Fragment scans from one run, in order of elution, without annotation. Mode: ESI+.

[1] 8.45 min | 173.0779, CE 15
ions <- data.frame(productMz = c(106.0644, 115.0564, 117.0696, 130.0650, 137.9688, 144.0812, 159.1081, 162.1021),
  abundance = c(62, 36, 100, 36, 41, 92, 74, 82))

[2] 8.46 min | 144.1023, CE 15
ions <- data.frame(productMz = c(115.0552, 132.6690, 144.1017),
  abundance = c(41, 46, 100))

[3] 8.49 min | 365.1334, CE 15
ions <- data.frame(productMz = c(127.1441, 129.1631, 133.0720, 156.8719, 199.1356, 237.9306, 253.0765, 259.1424, 267.9410, 302.0173, 306.0924, 312.7857, 314.0071, 325.3443, 329.1224, 347.7874, 349.9374, 350.8545),
  abundance = c(47, 49, 50, 67, 53, 47, 68, 64, 79, 48, 51, 57, 61, 55, 56, 100, 53, 65))

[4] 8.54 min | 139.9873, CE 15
ions <- data.frame(productMz = c(140.0361),
  abundance = c(100))

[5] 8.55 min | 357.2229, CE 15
ions <- data.frame(productMz = c(119.0155, 119.0887, 184.8895, 222.0159, 222.9092, 240.2706, 242.2831, 284.2686, 315.2126, 337.8820, 341.3618),
  abundance = c(19, 100, 28, 18, 14, 17, 17, 14, 48, 13, 13))

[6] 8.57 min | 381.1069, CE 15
ions <- data.frame(productMz = c(103.0342, 113.8581, 147.0266, 178.1206, 186.0103, 204.1706, 213.0546, 263.0213, 267.2985, 286.0054, 287.7108, 287.8436, 300.2633, 301.1281, 301.6714, 317.8533, 325.2789, 364.1200),
  abundance = c(76, 68, 85, 77, 53, 89, 50, 52, 74, 100, 59, 77, 59, 86, 52, 61, 71, 62))

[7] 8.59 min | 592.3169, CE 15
ions <- data.frame(productMz = c(135.8623, 162.9438, 211.0916, 286.2071, 322.2333, 336.1587, 344.8455, 346.7931, 370.8072, 414.9498, 512.4821, 519.4677, 528.9334, 533.0864, 538.7123, 546.9615, 558.0934, 592.3231),
  abundance = c(13, 17, 13, 15, 26, 14, 17, 13, 21, 28, 15, 14, 14, 19, 14, 14, 14, 100))

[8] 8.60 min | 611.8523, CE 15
ions <- data.frame(productMz = c(138.9635, 148.0667, 182.9481, 184.8908, 202.8770, 229.1453, 283.0582, 291.0105, 300.8048, 335.0656, 343.1406, 371.0477, 396.2235, 440.7185, 449.9197, 468.2658, 525.8699, 561.6225),
  abundance = c(59, 86, 59, 100, 69, 45, 49, 63, 55, 59, 45, 49, 45, 57, 49, 57, 59, 49))

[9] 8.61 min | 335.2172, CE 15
ions <- data.frame(productMz = c(114.9595, 128.9148, 136.9701, 143.9607, 143.9739, 162.0915, 172.1822, 192.8551, 226.0434, 231.1146, 278.9075, 335.2130),
  abundance = c(59, 35, 33, 39, 91, 41, 70, 33, 100, 59, 41, 74))

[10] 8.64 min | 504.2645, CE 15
ions <- data.frame(productMz = c(145.8841, 169.0499, 174.9370, 239.9937, 300.2438, 301.1228, 310.7215, 311.8860, 322.7513, 340.1617, 359.8029, 394.8727, 396.7668, 399.0272, 404.1277, 444.5399, 450.1562, 461.2505),
  abundance = c(45, 51, 51, 47, 45, 47, 57, 51, 75, 67, 55, 100, 47, 78, 63, 63, 75, 53))

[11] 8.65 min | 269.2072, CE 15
ions <- data.frame(productMz = c(107.0869, 144.8931, 145.0670, 152.9264, 167.0682, 172.0894, 172.1109, 184.0980, 185.9693, 198.1011, 209.1364, 213.1222, 224.0212, 227.1316, 227.1416, 229.1306, 231.2080, 241.0847),
  abundance = c(41, 53, 51, 51, 41, 38, 95, 46, 100, 59, 41, 54, 57, 70, 41, 49, 43, 78))

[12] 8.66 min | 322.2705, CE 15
ions <- data.frame(productMz = c(173.0925, 176.0281, 177.0025, 177.0532, 202.8510, 215.8879, 256.8286, 264.9949, 291.1868, 305.2101, 305.8537),
  abundance = c(68, 84, 26, 25, 42, 32, 47, 100, 39, 35, 32))

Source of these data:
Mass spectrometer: Waters SYNAPT G2-S
